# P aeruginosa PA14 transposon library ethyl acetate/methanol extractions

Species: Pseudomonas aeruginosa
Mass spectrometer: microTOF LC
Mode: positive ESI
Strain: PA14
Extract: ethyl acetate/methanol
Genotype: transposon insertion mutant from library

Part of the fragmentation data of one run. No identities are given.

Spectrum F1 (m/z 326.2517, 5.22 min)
159.0671|22
160.0746|6
172.0764|34
173.0810|8
183.0681|4
184.0748|20
185.0819|7
186.0913|6
198.0910|17
199.0952|5
324.2326|62
326.2477|100

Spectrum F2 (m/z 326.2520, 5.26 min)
159.0670|24
160.0780|4
172.0754|45
173.0799|14
183.0669|4
184.0761|14
185.0827|5
186.0943|4
190.0265|3
198.0917|19
199.0929|5
212.1110|3
224.1082|2
225.1153|2
256.1688|2
324.2303|39
326.2484|100

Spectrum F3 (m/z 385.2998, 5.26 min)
81.0665|6
95.0840|12
97.0625|8
111.1133|10
135.1160|5
136.1329|7
153.1273|8
161.1324|18
181.1614|10
227.0664|8
255.1122|4
287.1837|7
318.8162|5
324.0042|5
324.3266|100
325.3279|63
326.3296|7
335.1471|5

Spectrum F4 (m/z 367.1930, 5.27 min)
130.9988|8
157.1204|7
161.0111|10
196.0750|5
205.0927|6
209.1933|6
213.0553|5
261.1027|6
280.1095|5
324.3269|100
325.3364|6
339.3493|6

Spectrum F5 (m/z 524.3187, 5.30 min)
111.1160|16
153.1307|31
158.9904|15
169.0514|15
171.1355|19
187.0600|19
209.0867|15
211.1300|74
245.0365|21
263.0451|23
263.1180|33
269.1091|15
299.1260|17
357.1858|93
358.1979|16
368.2617|23
381.2612|100
382.2598|23

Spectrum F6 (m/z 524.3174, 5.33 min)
71.0070|11
85.0319|12
171.1343|14
185.0144|12
185.0857|23
201.0081|13
209.0880|18
211.1297|32
245.0285|14
245.1068|24
263.1179|11
287.1109|14
302.1945|11
329.1218|14
357.1880|60
381.2621|100
409.1698|18
415.2343|19

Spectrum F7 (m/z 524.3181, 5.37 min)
135.1159|13
153.1306|21
169.0485|24
171.1334|27
172.1375|19
211.1297|96
245.0309|19
245.1015|19
263.1153|15
270.1819|13
287.1079|15
305.1219|13
349.1648|14
357.1874|98
358.1909|14
381.2590|100
409.1628|16
509.3105|18

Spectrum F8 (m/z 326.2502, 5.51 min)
137.0042|6
139.0034|5
153.0561|6
159.0698|10
160.0740|5
172.0714|21
173.0834|8
177.0001|6
179.9877|6
184.0729|21
185.0848|8
186.0881|8
187.0244|5
198.0880|15
199.0509|6
237.1060|5
245.1126|12
326.2481|100

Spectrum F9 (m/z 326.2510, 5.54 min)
128.0464|6
146.0235|5
159.0690|35
167.0268|5
172.0744|25
173.0776|5
184.0760|20
185.0753|12
186.0947|10
208.0331|5
209.0825|6
221.1059|9
223.1739|5
227.0977|6
245.0942|6
261.0612|6
272.1235|5
326.2469|100

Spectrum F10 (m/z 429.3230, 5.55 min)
159.0677|9
179.1166|7
184.0725|9
197.0757|10
205.0469|7
260.1763|7
310.2812|14
312.2942|7
324.1530|10
342.2083|10
353.3457|7
368.3467|7
421.2692|7
429.3217|100

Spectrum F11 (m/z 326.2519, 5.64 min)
145.0422|16
146.0187|15
159.0687|100
172.0774|51
173.0787|27
184.0758|95
185.0153|15
185.0803|99
186.0894|37
187.0946|19
197.0493|22
198.0959|32
219.0892|17
221.0999|78
235.0983|15
253.1160|26
271.1233|31
291.1510|17

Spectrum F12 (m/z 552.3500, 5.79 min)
85.0274|32
158.1686|19
181.1622|36
185.0163|20
187.0555|24
199.1661|29
211.1340|28
239.1664|28
249.1609|22
255.1323|25
270.1737|30
273.1507|23
297.1300|23
313.0944|18
357.1927|88
385.2143|29
409.2949|100
411.2094|27
